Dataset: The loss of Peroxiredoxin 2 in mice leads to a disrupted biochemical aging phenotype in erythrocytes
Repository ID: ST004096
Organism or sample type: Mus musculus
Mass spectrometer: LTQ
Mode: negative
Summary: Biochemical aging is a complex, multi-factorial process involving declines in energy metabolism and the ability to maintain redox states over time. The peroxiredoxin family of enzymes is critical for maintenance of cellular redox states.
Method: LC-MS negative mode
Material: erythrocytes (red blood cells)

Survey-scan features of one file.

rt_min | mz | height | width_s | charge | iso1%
5.63 | 836.0 | 4.7e4 | 20 | - | -
5.63 | 660.0 | 3.5e4 | 2 | 1 | 31
5.63 | 664.7 | 3.3e4 | 4 | - | -
5.63 | 766.4 | 2.4e4 | 3 | - | -
5.63 | 574.4 | 2.3e4 | 2 | 1 | 22
5.63 | 764.4 | 1.7e4 | 4 | - | -
5.63 | 882.4 | 1.6e4 | 2 | - | -
5.63 | 763.3 | 1.6e4 | 2 | - | -
5.63 | 573.2 | 1.6e4 | 2 | - | -
5.63 | 401.3 | 1.5e4 | 3 | - | -
5.63 | 660.6 | 1.5e4 | 3 | - | -
5.63 | 659.0 | 1.5e4 | 2 | - | -
5.64 | 363.3 | 1.1e5 | 2 | - | -
5.64 | 315.5 | 7.8e4 | 3 | - | -
5.64 | 831.2 | 6.3e4 | 5 | - | -
5.64 | 807.5 | 3.2e4 | 5 | - | -
5.64 | 855.3 | 1.6e4 | 3 | - | -
5.64 | 633.3 | 1.6e4 | 3 | - | -
5.64 | 416.3 | 6.5e4 | 3 | 1 | 28
5.64 | 883.7 | 4.9e4 | 4 | 1 | 48
5.64 | 663.8 | 3.5e4 | 2 | - | -
5.64 | 380.1 | 3.1e4 | 3 | - | -
5.64 | 886.5 | 2.3e4 | 3 | - | -
5.64 | 431.2 | 2.0e4 | 3 | - | -
5.64 | 381.3 | 1.5e4 | 4 | - | -
5.65 | 601.3 | 9.5e4 | 3 | - | -
5.65 | 476.4 | 3.6e4 | 2 | 1 | 39
5.66 | 602.1 | 2.9e5 | 2 | 1 | 28
5.66 | 281.4 | 2.1e4 | 6 | - | -
5.66 | 888.2 | 2.0e4 | 2 | - | -
5.66 | 473.4 | 1.5e4 | 4 | - | -
5.66 | 283.3 | 7.2e6 | 2 | 1 | 18
5.66 | 566.9 | 4.8e5 | 1 | - | -
5.66 | 328.9 | 9.7e4 | 2 | - | -
5.67 | 447.5 | 2.4e4 | 36 | 1 | 32
5.67 | 505.6 | 1.9e4 | 2 | - | -
5.68 | 759.6 | 3.6e4 | 37 | - | -
5.68 | 817.5 | 1.9e4 | 3 | - | -
5.69 | 832.4 | 1.3e5 | 2 | - | -
5.69 | 331.3 | 1.2e5 | 34 | 1 | 31
